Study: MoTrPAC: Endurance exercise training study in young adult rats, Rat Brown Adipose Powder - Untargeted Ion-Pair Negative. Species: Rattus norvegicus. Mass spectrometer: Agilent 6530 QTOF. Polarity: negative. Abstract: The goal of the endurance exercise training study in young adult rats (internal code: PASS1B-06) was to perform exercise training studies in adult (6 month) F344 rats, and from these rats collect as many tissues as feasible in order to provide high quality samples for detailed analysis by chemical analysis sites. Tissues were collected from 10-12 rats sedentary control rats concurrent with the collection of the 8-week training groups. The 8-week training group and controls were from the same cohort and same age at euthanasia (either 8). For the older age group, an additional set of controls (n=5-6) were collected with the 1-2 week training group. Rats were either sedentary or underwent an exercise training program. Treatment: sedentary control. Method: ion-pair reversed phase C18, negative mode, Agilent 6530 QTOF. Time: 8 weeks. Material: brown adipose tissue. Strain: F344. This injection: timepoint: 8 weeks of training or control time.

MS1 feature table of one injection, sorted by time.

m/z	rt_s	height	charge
837.058	805	3.8e3	-
833.054	805	3.7e3	-
635.036	805	3.7e3	1
541.011	805	3.7e3	-
626.031	805	3.3e3	-
851.059	805	3.2e3	-
865.053	805	3.2e3	-
746.042	805	2.9e3	-
463.005	805	2.7e3	-
786.047	805	2.5e3	-
552.020	805	2.4e3	-
602.035	805	2.4e3	-
418.999	805	2.2e3	-
903.062	805	2.1e3	-
755.041	806	5.2e3	-
611.032	806	4.9e3	1
597.021	806	4.4e3	-
809.040	806	3.8e3	-
541.022	806	3.5e3	-
630.036	806	3.0e3	-
871.059	806	2.8e3	-
881.060	806	2.7e3	-
859.053	806	2.6e3	-
514.285	807	8.4e3	-
449.151	807	4.9e3	-
555.017	807	4.9e3	3
687.035	807	4.6e3	-
803.044	807	4.6e3	-
567.020	807	4.3e3	-
458.239	807	4.2e3	-
831.053	807	3.7e3	-
646.035	807	3.7e3	-
642.041	807	3.2e3	-
853.053	807	3.0e3	-
666.034	807	2.9e3	-
620.037	807	2.8e3	-
529.066	807	2.7e3	-
740.045	807	2.5e3	-
582.026	807	2.5e3	-
897.056	807	2.4e3	-
576.027	807	2.3e3	-
574.023	807	2.0e3	-
675.034	808	5.3e3	-
717.040	808	5.1e3	-
653.038	808	4.7e3	1
639.033	808	4.6e3	1
599.019	808	4.6e3	-
593.027	808	4.2e3	-
819.050	808	3.8e3	1
827.050	808	3.8e3	-
528.068	808	3.0e3	-
499.014	808	3.0e3	-
578.029	808	2.6e3	-
889.062	808	2.4e3	-
585.329	808	2.3e3	-
895.056	808	2.2e3	-
892.211	808	2.2e3	-
856.062	808	2.1e3	-
669.026	809	6.4e3	-
663.028	809	5.7e3	-
689.035	809	5.6e3	1
759.040	809	5.6e3	-
773.044	809	5.5e3	1
647.035	809	5.5e3	-
707.036	809	5.4e3	1
587.019	809	5.1e3	1
627.031	809	4.6e3	-
793.048	809	4.6e3	-
625.030	809	4.5e3	-
667.035	809	4.4e3	-
799.048	809	4.3e3	-
823.048	809	4.2e3	-
591.026	809	4.0e3	-
815.053	809	3.9e3	-
825.056	809	3.9e3	-
571.023	809	3.6e3	1
575.024	809	3.6e3	-
841.048	809	3.6e3	-
521.009	809	3.4e3	-
726.043	809	3.3e3	-
861.058	809	3.2e3	-
614.029	809	3.2e3	-
845.054	809	3.2e3	-
863.064	809	3.2e3	-
652.032	809	3.1e3	-
782.047	809	2.8e3	-
656.049	809	2.8e3	-
483.008	809	2.7e3	-
467.009	809	2.4e3	-
616.038	809	2.4e3	-
481.011	809	2.4e3	-
883.059	809	2.3e3	-
822.048	809	2.1e3	-
604.035	809	2.1e3	-
661.032	810	6.0e3	-
631.025	810	5.6e3	1
601.026	810	5.5e3	-
777.042	810	5.2e3	-
605.018	810	5.1e3	-
753.043	810	4.9e3	-
